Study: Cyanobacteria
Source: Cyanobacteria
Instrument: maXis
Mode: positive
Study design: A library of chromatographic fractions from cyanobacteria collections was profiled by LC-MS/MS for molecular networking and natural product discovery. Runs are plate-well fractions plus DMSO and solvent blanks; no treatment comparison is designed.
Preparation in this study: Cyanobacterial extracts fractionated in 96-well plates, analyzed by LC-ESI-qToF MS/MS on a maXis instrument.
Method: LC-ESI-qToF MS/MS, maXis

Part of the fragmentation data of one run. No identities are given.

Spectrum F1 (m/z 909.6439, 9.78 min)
WEAK at m/z 158.958 430.911 516.065 262.917 771.546 646.439 327.219.
STRONG at m/z 909.641 226.949 362.914.

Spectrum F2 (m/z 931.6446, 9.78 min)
WEAK at m/z 226.956 365.191 770.396 870.526 456.840 510.857.
STRONG at m/z 477.314 478.318 479.321 158.965.

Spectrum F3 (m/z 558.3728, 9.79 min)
WEAK at m/z 446.242 181.124 236.124 424.897 232.138 448.266 555.416 208.131 217.103.
STRONG at m/z 558.374.

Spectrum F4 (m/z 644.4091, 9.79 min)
WEAK at m/z 228.135.
STRONG at m/z 644.411 532.287 584.387 223.095 274.145 474.286 280.152 472.260 642.447.

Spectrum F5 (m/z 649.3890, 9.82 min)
STRONG at m/z 649.391 223.095 205.087 647.415 646.432 590.408 284.150 234.146 477.238 534.300.

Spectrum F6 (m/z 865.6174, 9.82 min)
WEAK at m/z 388.851 494.541 831.118 614.376 709.826 548.388 803.208 856.736.
STRONG at m/z 865.623 226.951.

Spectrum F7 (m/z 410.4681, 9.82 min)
WEAK at m/z 190.015 390.287 307.252 252.880 292.050 298.352 196.079.
STRONG at m/z 410.471.

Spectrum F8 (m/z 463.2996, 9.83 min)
STRONG at m/z 446.697 276.200 334.170 89.063 242.283 184.884 399.251 423.882 357.826 372.802.

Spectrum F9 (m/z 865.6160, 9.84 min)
WEAK at m/z 226.952 410.471 320.859 863.531 227.953 748.914 783.240 410.164.
STRONG at m/z 865.621 477.312.

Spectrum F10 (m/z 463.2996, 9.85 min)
STRONG at m/z 463.296 242.282 461.331 461.369 329.243 461.785 149.072 417.346 262.931 214.252.

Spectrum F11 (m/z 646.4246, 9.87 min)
WEAK at m/z 234.146 216.137 235.148 280.153 526.378 262.145.
STRONG at m/z 646.427 474.284 586.408 644.411.

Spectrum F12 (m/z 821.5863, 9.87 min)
WEAK at m/z 452.279 477.319 406.180 461.296 252.301 362.927 392.882 314.173.
STRONG at m/z 821.595 226.952.

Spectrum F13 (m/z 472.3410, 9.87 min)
STRONG at m/z 472.336 171.065 153.054 189.078 360.205 395.315 137.882 204.156 125.056 214.233.

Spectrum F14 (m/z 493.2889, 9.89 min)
WEAK at m/z 424.905 491.419 288.921 436.322 362.921 176.162 490.301 473.560 431.410.
STRONG at m/z 493.293.

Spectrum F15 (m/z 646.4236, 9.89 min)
WEAK at m/z 234.151 534.310.
STRONG at m/z 646.428 644.417 586.406 474.280 535.308 414.262 189.124 280.152.

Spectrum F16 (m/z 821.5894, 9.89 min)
WEAK at m/z 267.062 819.513 506.828 646.383 226.952 818.504 430.910 690.244.
STRONG at m/z 821.596 477.313.

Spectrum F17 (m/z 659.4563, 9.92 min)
WEAK at m/z 335.274 234.114 600.436.
STRONG at m/z 659.462 289.147 269.148 270.158 306.212 487.316 657.467.

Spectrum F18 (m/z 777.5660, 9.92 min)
WEAK at m/z 775.904 429.800 621.421 302.213 158.969 209.011 644.387.
STRONG at m/z 777.571 477.322 413.270.

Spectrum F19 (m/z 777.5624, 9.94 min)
WEAK at m/z 495.565 773.521 774.553 133.147.
STRONG at m/z 777.570 413.267 391.282 226.949 646.410 301.144.

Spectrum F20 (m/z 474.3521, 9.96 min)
WEAK at m/z 361.193 249.067 418.267 305.129 171.064 413.260 472.340.
STRONG at m/z 474.354 417.254 153.053.

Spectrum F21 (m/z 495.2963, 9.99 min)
WEAK at m/z 493.288 360.324 158.962 226.950 414.255 492.540 413.273 366.134 320.343.
STRONG at m/z 495.298.

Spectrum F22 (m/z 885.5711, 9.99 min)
WEAK at m/z 497.314 414.271 885.575.
STRONG at m/z 495.298 494.565 413.267 496.302 495.564.

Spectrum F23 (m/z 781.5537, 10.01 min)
WEAK at m/z 301.142 393.291.
STRONG at m/z 413.267 391.282 414.269 392.285.

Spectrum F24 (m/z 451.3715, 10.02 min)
WEAK at m/z 291.150 137.097.
STRONG at m/z 413.265 451.375 391.282 414.265 210.113 201.011 171.065 331.140.

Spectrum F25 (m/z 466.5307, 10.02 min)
WEAK at m/z 210.117 392.292 408.326 450.293 248.045 313.057 226.119 249.071.
STRONG at m/z 466.535 391.282.

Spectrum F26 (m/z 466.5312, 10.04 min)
WEAK at m/z 464.312 392.289 464.437 108.001 209.106 408.278 165.168 188.939.
STRONG at m/z 466.535 391.283.

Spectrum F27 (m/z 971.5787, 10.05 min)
STRONG at m/z 971.588 938.587 939.596 226.948 940.605 733.424 677.400 369.202 896.539 734.439.

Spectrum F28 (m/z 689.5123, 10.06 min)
WEAK at m/z 686.455 184.889 477.301 687.523 409.175 655.727 226.955 360.324.
STRONG at m/z 689.516 687.457.

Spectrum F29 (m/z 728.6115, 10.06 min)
WEAK at m/z 393.293 360.327 279.156 477.319 414.260.
STRONG at m/z 391.283 392.285.

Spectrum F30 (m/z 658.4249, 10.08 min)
WEAK at m/z 426.264 599.418 374.154 538.381.
STRONG at m/z 658.429 246.150 598.407 292.156 274.143 486.285.
